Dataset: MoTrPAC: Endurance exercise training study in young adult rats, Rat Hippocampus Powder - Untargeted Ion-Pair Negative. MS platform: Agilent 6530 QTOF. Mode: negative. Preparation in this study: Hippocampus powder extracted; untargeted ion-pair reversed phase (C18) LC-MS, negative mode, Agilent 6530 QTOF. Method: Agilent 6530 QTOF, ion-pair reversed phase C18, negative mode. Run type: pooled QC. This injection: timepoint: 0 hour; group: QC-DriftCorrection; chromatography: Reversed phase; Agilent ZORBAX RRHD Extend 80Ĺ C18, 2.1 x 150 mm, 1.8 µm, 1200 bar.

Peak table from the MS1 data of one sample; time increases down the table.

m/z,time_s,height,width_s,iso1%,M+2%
1169.192,86,5.4e3,5,27,-
1191.172,86,4.0e3,15,-,-
986.127,86,3.8e3,5,-,-
1092.201,86,3.5e3,12,-,-
116.072,86,2.2e3,7,-,-
1197.193,86,1.5e3,9,-,-
611.144,86,1.3e3,14,-,-
943.075,86,1.3e3,15,-,-
802.059,86,1.2e3,15,-,-
985.122,86,1.1e3,12,-,-
1126.141,86,1.1e3,13,-,-
1036.112,86,1.1e3,8,-,-
627.098,87,5.5e3,15,-,-
1050.154,87,4.9e3,15,-,-
1066.124,87,3.9e3,15,30,-
486.079,87,2.2e3,13,-,-
1114.182,87,1.8e3,11,-,-
1150.218,87,1.4e3,6,-,-
1062.185,87,1.3e3,8,-,-
1011.113,87,1.2e3,6,-,-
562.069,87,1.2e3,14,-,-
143.000,87,1.1e3,7,-,-
243.063,87,1.1e3,6,-,-
925.107,88,3.4e3,14,-,-
790.098,88,3.1e3,13,-,-
643.069,88,2.9e3,13,-,-
1108.171,88,2.0e3,13,39,-
826.133,88,2.0e3,11,42,-
174.041,88,1.9e3,11,-,-
669.144,88,1.8e3,12,40,-
346.055,88,1.3e3,13,-,-
481.987,88,1.3e3,11,-,-
832.144,88,1.3e3,16,-,-
1094.118,88,1.2e3,19,-,-
222.015,88,1.2e3,9,-,-
1128.055,88,1.1e3,18,-,-
844.105,88,1.1e3,13,-,-
931.116,89,3.0e3,14,-,-
947.089,89,2.9e3,15,30,-
1110.089,89,2.0e3,16,-,-
1130.152,89,1.9e3,11,-,-
989.134,89,1.8e3,10,-,-
173.010,89,1.7e3,13,-,-
59.015,89,1.5e3,18,-,-
1132.068,89,1.4e3,7,-,-
1152.136,89,1.2e3,9,-,-
665.051,89,1.2e3,18,-,-
951.182,90,3.5e3,12,35,-
314.029,90,2.6e3,15,-,-
806.068,90,2.5e3,16,32,-
649.080,90,1.8e3,13,-,-
1134.247,90,1.6e3,11,-,-
963.060,90,1.5e3,10,-,-
1126.058,90,1.3e3,15,-,-
848.114,90,1.2e3,11,-,-
1144.027,90,1.2e3,14,-,-
810.164,91,3.0e3,13,-,-
973.165,91,1.5e3,10,-,-
1093.202,91,1.4e3,13,-,-
685.116,91,1.1e3,11,-,-
1086.084,91,1.1e3,14,-,-
1073.136,91,1.1e3,12,-,-
910.139,92,1.4e3,12,-,-
1051.153,92,1.2e3,14,64,-
1192.170,92,1.2e3,14,-,-
784.088,93,4.0e3,15,24,-
1072.137,94,3.0e3,15,-,-
239.937,94,2.6e3,12,-,-
1106.076,94,1.4e3,15,-,-
460.005,95,3.7e3,17,26,-
1088.107,95,2.6e3,17,33,-
661.036,95,1.1e3,14,-,-
1149.126,96,3.5e3,9,51,-
1165.094,96,2.5e3,8,38,-
1024.076,96,2.5e3,16,26,-
1127.143,96,2.3e3,8,44,-
987.124,96,1.3e3,12,-,-
867.088,97,4.2e3,16,24,-
585.051,97,3.9e3,17,-,-
726.070,97,3.8e3,17,20,-
1008.108,97,3.6e3,16,31,-
601.021,97,3.5e3,17,22,-
1030.088,97,2.9e3,10,26,-
1171.106,97,2.3e3,13,38,-
889.070,97,2.0e3,17,34,-
1052.069,97,1.5e3,20,-,-
965.058,97,1.3e3,16,-,-
742.040,98,3.1e3,17,-,-
1187.077,98,2.9e3,12,-,-
623.003,98,2.8e3,18,-,-
883.059,98,2.7e3,17,-,-
1046.060,98,2.7e3,9,-,-
466.014,98,2.2e3,18,-,-
1193.090,98,1.5e3,11,-,-
911.051,98,1.5e3,17,-,-
942.993,98,1.3e3,17,-,-
477.970,98,1.2e3,19,-,-
1084.010,98,1.1e3,16,-,-
905.041,99,3.1e3,14,25,18
383.098,99,3.0e3,6,-,-
764.023,99,2.8e3,18,-,-
748.051,99,2.5e3,17,-,-
1068.041,99,2.4e3,15,-,-
927.021,99,2.2e3,7,-,-
318.988,99,2.0e3,18,-,-
786.002,99,1.9e3,8,-,-
660.958,99,1.7e3,8,-,-
969.070,99,1.6e3,17,-,-
770.033,99,1.6e3,8,-,-
378.998,99,1.5e3,9,-,-
481.984,99,1.5e3,5,-,-
801.975,99,1.3e3,7,-,-
607.033,100,2.5e3,18,24,-
964.978,100,1.4e3,5,-,-
644.985,100,1.3e3,8,-,-
243.062,102,2.9e3,8,-,-
400.983,102,1.1e3,6,-,-
111.020,105,3.0e3,7,-,-
194.906,105,1.2e3,11,-,-
649.002,106,1.2e3,6,-,-
395.064,106,1.2e3,8,-,-
230.047,107,3.3e3,10,-,-
477.065,107,2.1e3,6,-,-
388.037,107,2.0e3,9,-,-
491.018,107,1.8e3,9,-,-
488.012,107,1.7e3,12,-,-
233.022,107,1.7e3,10,-,-
470.039,107,1.7e3,9,-,-
495.039,107,1.3e3,9,-,-
570.013,107,1.3e3,8,-,-
387.029,107,1.1e3,15,-,-
311.046,107,1.1e3,7,-,-
319.077,108,3.3e3,7,-,-
375.135,108,1.7e3,6,-,-
563.997,108,1.6e3,16,-,-
559.068,108,1.6e3,6,-,-
577.043,108,1.3e3,4,-,-
481.993,108,1.3e3,8,-,-
306.033,108,1.3e3,9,-,-
148.044,109,2.9e3,10,-,-
568.011,110,1.5e3,10,-,-
565.995,110,1.2e3,16,-,-
572.013,110,1.2e3,10,-,-
401.986,110,1.2e3,17,-,-
406.009,110,1.1e3,10,-,-
464.023,110,1.1e3,8,-,-
61.989,111,1.2e3,27,-,-
480.985,112,2.1e3,23,-,-
474.969,112,1.7e3,24,-,-
143.992,112,1.5e3,14,-,-
574.948,112,1.2e3,7,-,-
141.017,113,3.9e3,10,-,-
496.964,113,1.4e3,6,-,-
654.942,113,1.3e3,5,-,-
640.967,113,1.2e3,12,-,-
416.975,113,1.2e3,16,-,-
660.952,113,1.1e3,5,-,-
627.015,113,1.1e3,10,-,-
482.983,113,1.1e3,21,-,-
234.976,114,2.2e3,12,-,-
299.006,114,1.6e3,17,-,-
621.003,115,1.5e3,10,-,-
592.935,115,1.3e3,17,-,-
574.957,115,1.3e3,4,-,-
598.960,115,1.2e3,19,-,-
392.966,115,1.2e3,23,-,-
374.992,116,1.8e3,17,-,-
638.970,118,2.0e3,19,-,-
732.937,118,1.2e3,10,-,-
217.031,118,1.2e3,10,-,-
534.954,118,1.1e3,8,-,-
414.978,119,2.4e3,10,-,-
381.010,119,1.9e3,19,-,-
539.001,119,1.9e3,19,-,-
545.015,119,1.6e3,18,-,-
250.972,120,1.7e3,8,-,-
375.021,120,1.5e3,14,-,-
822.954,120,1.3e3,8,-,-
403.024,120,1.3e3,8,-,-
554.981,120,1.2e3,8,-,-
479.008,121,2.2e3,10,-,-
572.964,121,2.1e3,17,-,-
609.059,121,1.7e3,9,-,-
220.009,121,1.7e3,12,-,-
321.020,121,1.7e3,12,-,-
554.999,121,1.6e3,8,-,-
670.959,121,1.4e3,8,-,-
408.991,121,1.2e3,10,-,-
510.936,121,1.2e3,12,-,-
505.001,121,1.2e3,19,-,-
580.991,121,1.1e3,9,-,-
451.041,122,2.9e3,8,-,-
293.052,122,2.8e3,11,-,-
463.014,122,2.6e3,18,-,-
234.957,122,2.5e3,8,-,-
375.051,122,1.4e3,8,-,-
473.014,122,1.4e3,6,-,-
714.956,122,1.3e3,12,-,-
580.984,122,1.3e3,8,-,-
590.942,122,1.2e3,12,-,-
562.990,122,1.1e3,23,-,-
594.959,122,1.1e3,6,-,-
397.007,123,4.0e3,13,-,-
217.004,123,2.6e3,20,-,-
496.982,123,2.6e3,7,-,-
533.045,123,2.0e3,7,-,-
498.980,123,1.8e3,14,38,-
315.003,123,1.3e3,11,-,-
422.998,123,1.3e3,15,-,-
332.976,123,1.3e3,10,-,-
632.956,123,1.1e3,19,-,-
556.972,124,2.3e3,23,-,-
492.959,124,1.4e3,14,-,-
586.999,124,1.1e3,17,-,-
621.002,125,1.5e3,4,-,-
420.058,128,1.9e3,11,-,-
250.952,129,1.6e3,9,-,-
1033.991,130,1.3e3,36,-,-
180.066,131,5.5e3,8,-,-
491.134,131,2.9e3,7,-,-
562.205,131,1.8e3,7,-,-
459.122,131,1.7e3,8,-,-
405.106,131,1.6e3,8,-,-
580.164,131,1.5e3,6,-,-
333.143,132,3.6e3,6,-,-
409.129,132,2.9e3,8,-,-
530.186,132,2.5e3,7,-,-
383.125,132,2.1e3,8,-,-
497.150,132,1.7e3,11,-,-
376.099,132,1.4e3,26,-,-
354.083,132,1.2e3,7,-,-
650.228,132,1.1e3,5,-,-
498.172,132,1.1e3,6,-,-
568.224,133,3.2e3,6,-,-
486.221,133,2.8e3,7,-,-
480.203,133,2.4e3,8,-,-
236.004,133,1.3e3,13,-,-
513.117,133,1.3e3,7,-,-
547.151,133,1.2e3,16,-,-
492.240,133,1.2e3,5,-,-
458.104,133,1.2e3,9,-,-
644.210,133,1.2e3,7,-,-
325.042,134,2.0e3,10,-,-
304.102,134,1.8e3,10,-,-
612.193,134,1.7e3,11,-,-
427.102,134,1.2e3,6,-,-
415.148,135,1.8e3,10,-,-
573.132,135,1.2e3,8,-,-
673.107,135,1.1e3,9,-,-
552.058,136,2.2e3,23,-,-
546.043,136,1.9e3,26,-,-
616.092,136,1.3e3,14,-,-
374.992,136,1.2e3,12,-,-
424.136,137,3.6e3,6,-,-
534.084,137,2.6e3,15,-,-
610.068,137,1.6e3,22,-,-
556.967,137,1.6e3,5,-,-
638.974,137,1.4e3,5,-,-
452.083,138,3.3e3,19,-,-
446.066,138,1.7e3,20,-,-
540.107,138,1.4e3,25,-,-
538.998,138,1.3e3,6,-,-
628.041,139,2.3e3,23,-,-
288.077,139,2.0e3,22,-,-
710.049,139,1.2e3,7,-,-
658.112,139,1.1e3,5,-,-
212.091,140,3.3e3,11,-,-
360.999,140,2.9e3,15,-,-
623.135,140,2.1e3,12,-,-
114.934,140,1.7e3,23,-,-
500.125,140,1.4e3,15,-,-
484.160,140,1.4e3,14,-,-
464.037,140,1.3e3,24,-,-
545.045,140,1.2e3,5,-,-
787.137,140,1.1e3,13,-,-
132.924,141,2.6e3,13,-,-
784.295,141,1.9e3,7,-,-
528.067,141,1.6e3,25,-,-
807.176,141,1.2e3,10,-,-
651.187,141,1.2e3,7,-,-
801.161,141,1.2e3,8,-,-
523.157,142,3.3e3,12,-,-
567.191,142,3.2e3,8,-,-
541.129,142,3.0e3,9,-,-
683.275,142,2.0e3,6,-,-
708.312,142,1.9e3,7,-,-
649.192,142,1.9e3,11,-,-
674.144,142,1.7e3,10,-,-
517.139,142,1.7e3,14,-,-
696.204,142,1.6e3,6,-,-
534.218,142,1.6e3,8,-,-
617.110,142,1.6e3,21,-,-
626.206,142,1.5e3,10,-,-
802.268,142,1.4e3,5,-,-
753.327,142,1.3e3,5,-,-
100.934,142,1.3e3,21,-,-
692.204,142,1.2e3,9,-,-
200.057,142,1.1e3,9,-,-
618.062,142,1.1e3,15,-,-
659.285,142,1.1e3,4,-,-
696.275,143,4.5e3,7,35,-
589.319,143,4.4e3,7,-,-
365.170,143,4.3e3,10,-,-
558.165,143,4.2e3,6,-,-
289.184,143,4.1e3,9,-,-
447.172,143,4.0e3,10,-,-
594.230,143,4.0e3,8,-,-
583.300,143,3.8e3,7,-,-
442.262,143,3.6e3,6,-,-
472.125,143,3.3e3,13,-,-
530.198,143,3.0e3,8,-,-
555.235,143,2.9e3,9,-,-
720.267,143,2.7e3,7,-,-
543.199,143,2.6e3,10,-,-
718.256,143,2.3e3,8,-,-
601.269,143,2.3e3,6,-,-
536.220,143,2.3e3,7,-,-
448.196,143,2.2e3,9,-,-
377.123,143,2.1e3,7,-,-
215.065,143,2.1e3,11,-,-
676.233,143,2.0e3,11,-,-
645.170,143,2.0e3,9,-,-
742.395,143,1.9e3,5,-,-
689.295,143,1.9e3,6,-,-
796.250,143,1.8e3,8,-,-
465.146,143,1.6e3,9,-,-
571.201,143,1.6e3,6,-,-
676.132,143,1.6e3,8,-,-
583.152,143,1.6e3,6,-,-
682.259,143,1.6e3,9,-,-
325.986,143,1.5e3,11,-,-
614.202,143,1.5e3,7,-,-
436.096,143,1.4e3,7,-,-
570.144,143,1.4e3,5,-,-
707.114,143,1.3e3,8,-,-
776.206,143,1.3e3,8,-,-
599.141,143,1.3e3,22,-,-
770.188,143,1.2e3,19,-,-
878.252,143,1.2e3,7,-,-
744.186,143,1.2e3,10,-,-
441.154,144,5.6e3,10,18,-
359.150,144,5.4e3,9,20,-
512.227,144,5.4e3,8,25,-
702.294,144,4.2e3,9,-,-
130.945,144,3.8e3,28,-,-
600.250,144,3.5e3,8,-,-
643.173,144,3.3e3,11,-,-
714.247,144,3.1e3,7,-,-
612.203,144,3.0e3,8,-,-
671.323,144,2.9e3,8,-,-
110.025,144,2.9e3,10,-,-
524.266,144,2.7e3,7,-,-
559.167,144,2.5e3,8,-,-
540.045,144,2.4e3,8,-,-
595.339,144,2.3e3,5,-,-
564.180,144,2.2e3,6,-,-
565.181,144,2.1e3,6,-,-
494.111,144,2.0e3,12,-,-
725.176,144,1.9e3,8,46,-
849.352,144,1.8e3,5,-,-
765.280,144,1.8e3,6,-,-
588.209,144,1.7e3,5,-,-
747.306,144,1.7e3,6,-,-
827.222,144,1.7e3,8,-,-
855.370,144,1.6e3,5,-,-
716.244,144,1.5e3,7,73,-
618.222,144,1.5e3,6,-,-
523.057,144,1.5e3,8,-,-
665.161,144,1.5e3,5,-,-
867.326,144,1.5e3,5,-,-
566.179,144,1.4e3,7,-,-
722.265,144,1.4e3,5,-,-
800.261,144,1.4e3,5,-,-
616.216,144,1.4e3,9,-,-
688.185,144,1.4e3,7,-,-
824.401,144,1.2e3,4,-,-
528.199,144,1.2e3,5,-,-
646.184,144,1.2e3,5,-,-
724.275,144,1.1e3,6,-,-
606.181,144,1.1e3,6,-,-
402.159,145,4.6e3,9,-,-
130.088,145,4.2e3,9,-,-
643.176,145,3.5e3,11,-,-
459.126,145,3.2e3,10,-,-
631.220,145,3.2e3,11,49,-
665.304,145,2.9e3,7,-,-
512.081,145,2.8e3,13,-,-
529.177,145,2.6e3,12,-,-
412.113,145,2.3e3,10,-,-
778.278,145,2.2e3,7,-,-
605.160,145,1.9e3,23,-,-
670.212,145,1.9e3,6,-,-
701.092,145,1.9e3,11,-,-
694.208,145,1.8e3,8,-,-
699.116,145,1.5e3,11,-,-
379.174,145,1.4e3,7,-,-
809.248,145,1.3e3,5,-,-
569.090,145,1.3e3,12,-,-
656.172,145,1.3e3,10,-,-
748.418,145,1.3e3,5,-,-
